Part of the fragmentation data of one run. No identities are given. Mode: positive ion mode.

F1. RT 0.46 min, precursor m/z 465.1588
333.1148|37
465.1581|100

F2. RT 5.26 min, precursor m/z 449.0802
87.0272|16
89.0036|4
104.0298|35
104.9830|100
161.0464|35
163.0409|8
168.9813|5
219.0845|6
225.0430|48
227.0404|7
295.1655|4

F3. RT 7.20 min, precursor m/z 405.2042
163.0394|5
185.0224|32
186.0263|4
405.2036|100

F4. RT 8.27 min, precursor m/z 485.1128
485.1132|100

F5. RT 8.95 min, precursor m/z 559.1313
223.0681|2
225.0559|2
287.0065|2
357.0699|3
559.1309|100

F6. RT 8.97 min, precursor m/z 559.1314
223.0665|2
301.0618|3
357.0670|3
559.1315|100

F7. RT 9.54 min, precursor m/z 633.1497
223.0645|3
225.0488|2
225.0612|2
285.0089|3
287.0125|2
299.0630|2
301.0624|2
355.0672|3
356.0704|2
357.0709|4
358.0654|2
359.0330|2
373.0999|2
633.1498|100

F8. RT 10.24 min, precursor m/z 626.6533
190.9014|12
289.9435|4
311.9490|5
477.0033|4
477.9997|6
478.9929|8
540.0095|4
541.0054|12
542.0190|6
559.0180|4
622.0303|10
623.0327|100
624.0312|58
625.0337|8

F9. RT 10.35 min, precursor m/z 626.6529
190.9000|10
289.9475|5
292.9292|4
415.9666|4
475.9888|4
476.9955|7
540.0012|4
541.0120|13
542.0052|4
559.0184|9
622.0241|7
623.0316|100
624.0348|68
625.0381|8

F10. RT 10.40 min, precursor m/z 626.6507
190.9019|15
393.9637|5
394.9745|5
476.9850|5
477.9856|7
479.0014|8
479.9864|4
540.0012|5
541.0076|23
542.0117|7
559.0223|7
623.0328|100
624.0334|58
625.0323|11

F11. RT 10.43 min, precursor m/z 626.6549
184.8875|6
190.9000|13
290.9253|4
331.9542|4
414.9789|4
415.9705|4
476.9957|8
541.0057|23
542.0141|5
559.0179|8
622.0220|5
623.0301|100
624.0336|75
625.0358|10

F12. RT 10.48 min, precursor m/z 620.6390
331.9537|9
351.9602|7
353.9516|4
393.9686|20
413.9746|10
415.9720|12
455.9872|18
457.9820|4
475.9935|20
477.9887|30
540.0054|100
541.0073|10
558.0148|32
559.0190|4

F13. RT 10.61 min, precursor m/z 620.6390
289.9443|5
331.9534|7
351.9600|8
353.9596|6
393.9703|16
413.9754|12
415.9735|7
455.9869|14
457.9849|7
475.9920|19
477.9888|32
540.0052|100
541.0081|11
558.0157|30

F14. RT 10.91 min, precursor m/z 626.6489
190.9000|17
284.8147|7
456.9841|6
478.9919|6
539.9967|9
541.0014|15
542.0114|6
559.0136|7
623.0319|100
624.0334|79
625.0348|9

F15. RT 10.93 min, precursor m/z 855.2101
190.9032|9
223.0649|7
225.0575|4
285.0078|5
299.0584|8
355.0695|16
356.0700|9
357.0681|13
359.0294|6
360.0337|5
371.1012|4
372.1063|4
431.0911|4
855.2039|100

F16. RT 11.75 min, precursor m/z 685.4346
216.9233|5
226.9570|4
671.1234|5
685.4352|100

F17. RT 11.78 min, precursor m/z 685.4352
216.9220|1
226.9525|1
671.4561|1
685.4348|100

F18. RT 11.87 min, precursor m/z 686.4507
90.9741|4
158.9670|4
216.9177|4
226.9513|5
670.7769|5
671.1191|11
671.4420|5
686.4484|100

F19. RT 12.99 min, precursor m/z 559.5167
90.9763|8
158.9629|16
216.9255|7
226.9574|6
294.9437|7
559.5184|100

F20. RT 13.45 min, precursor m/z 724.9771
582.0208|7
599.9377|3
602.0129|6
621.9391|3
681.9503|13
683.9504|8
701.9599|100
702.9670|12
703.9596|48
704.9672|7
711.9532|19
712.9467|4
713.9623|7
724.9753|9

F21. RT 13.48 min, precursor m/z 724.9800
560.9954|4
582.0156|9
602.0295|6
622.0328|7
681.9554|10
683.9405|6
701.9604|100
702.9634|11
703.9614|41
704.9700|4
711.9595|19
713.9567|4

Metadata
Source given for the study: food metagenome
Instrument: maXis
Material: hing powder
Method: dilution 10x
Project: GFOP - subsets - Qemistree
Keywords: food, global foodomics
